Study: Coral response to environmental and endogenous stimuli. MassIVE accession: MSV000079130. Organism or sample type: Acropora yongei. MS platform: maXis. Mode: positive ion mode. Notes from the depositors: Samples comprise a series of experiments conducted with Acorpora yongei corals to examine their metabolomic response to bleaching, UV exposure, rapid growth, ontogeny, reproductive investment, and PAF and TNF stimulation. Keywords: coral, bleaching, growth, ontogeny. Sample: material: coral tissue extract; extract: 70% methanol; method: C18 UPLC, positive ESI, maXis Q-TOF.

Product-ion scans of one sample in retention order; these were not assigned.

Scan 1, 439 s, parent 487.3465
485.412, 36%
401.325, 26%
377.857, 29%
373.383, 28%
369.195, 46%
367.198, 100%
353.211, 42%
317.871, 26%
285.134, 27%
236.973, 25%
213.028, 31%
210.090, 25%
106.071, 34%
95.089, 27%

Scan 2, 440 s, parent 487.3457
471.328, 14%
441.326, 14%
412.845, 14%
403.289, 23%
368.197, 53%
367.195, 100%
217.088, 13%
215.139, 14%
195.063, 16%
167.109, 15%
161.138, 15%
123.078, 18%
121.103, 17%
110.974, 15%

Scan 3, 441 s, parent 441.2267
405.306, 90%
364.826, 78%
355.258, 83%
352.345, 92%
329.099, 76%
301.134, 98%
284.292, 68%
281.089, 87%
240.077, 84%
216.900, 98%
209.079, 94%
181.087, 75%
145.016, 100%
139.074, 63%

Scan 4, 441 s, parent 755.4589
667.853, 9%
606.788, 8%
557.302, 10%
458.847, 9%
426.288, 14%
425.267, 33%
403.279, 12%
364.196, 9%
355.225, 9%
354.212, 35%
353.210, 100%
331.171, 9%
285.736, 9%
237.151, 12%

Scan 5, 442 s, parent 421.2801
404.282, 36%
403.284, 100%
403.246, 22%
401.300, 18%
353.215, 20%
333.195, 18%
333.101, 22%
271.900, 18%
263.871, 20%
251.086, 24%
240.911, 31%
149.024, 19%
143.105, 18%
132.091, 23%

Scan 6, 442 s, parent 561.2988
559.374, 16%
469.286, 18%
420.878, 18%
413.213, 15%
373.261, 15%
367.323, 31%
349.170, 18%
323.180, 15%
283.156, 17%
220.932, 19%
209.194, 15%
196.007, 19%
195.004, 100%
123.122, 21%

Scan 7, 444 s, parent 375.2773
332.117, 14%
313.148, 16%
301.234, 14%
267.163, 17%
207.055, 16%
180.148, 20%
179.144, 100%
169.010, 14%
145.102, 15%
137.098, 15%
124.082, 15%
123.084, 43%
109.103, 14%
95.091, 16%

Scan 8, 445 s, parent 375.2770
358.294, 14%
357.293, 13%
319.234, 11%
313.874, 14%
283.088, 11%
273.049, 12%
259.916, 13%
186.132, 11%
180.156, 12%
179.144, 100%
174.019, 11%
151.108, 12%
137.096, 12%
123.080, 18%

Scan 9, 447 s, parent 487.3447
485.280, 86%
466.845, 75%
428.247, 75%
390.106, 77%
366.314, 100%
357.237, 85%
291.243, 77%
279.131, 77%
277.189, 85%
240.945, 75%
216.921, 97%
200.952, 86%
128.955, 77%
109.101, 78%

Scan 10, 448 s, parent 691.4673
627.338, 7%
602.164, 7%
590.041, 9%
563.413, 9%
445.248, 7%
423.241, 7%
375.258, 8%
359.253, 7%
358.242, 34%
357.241, 100%
354.216, 8%
352.887, 8%
329.244, 7%
229.045, 7%

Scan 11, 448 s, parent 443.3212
441.230, 74%
371.179, 69%
331.084, 74%
313.068, 69%
297.096, 78%
280.166, 74%
271.018, 87%
249.084, 98%
245.111, 91%
235.135, 69%
233.031, 71%
220.931, 81%
189.016, 75%
60.929, 100%

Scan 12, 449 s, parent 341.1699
269.104, 66%
251.100, 93%
225.083, 89%
223.066, 79%
205.055, 99%
193.055, 74%
183.035, 69%
167.034, 83%
166.030, 84%
147.046, 100%
145.039, 67%
133.038, 71%
119.091, 84%
111.981, 82%
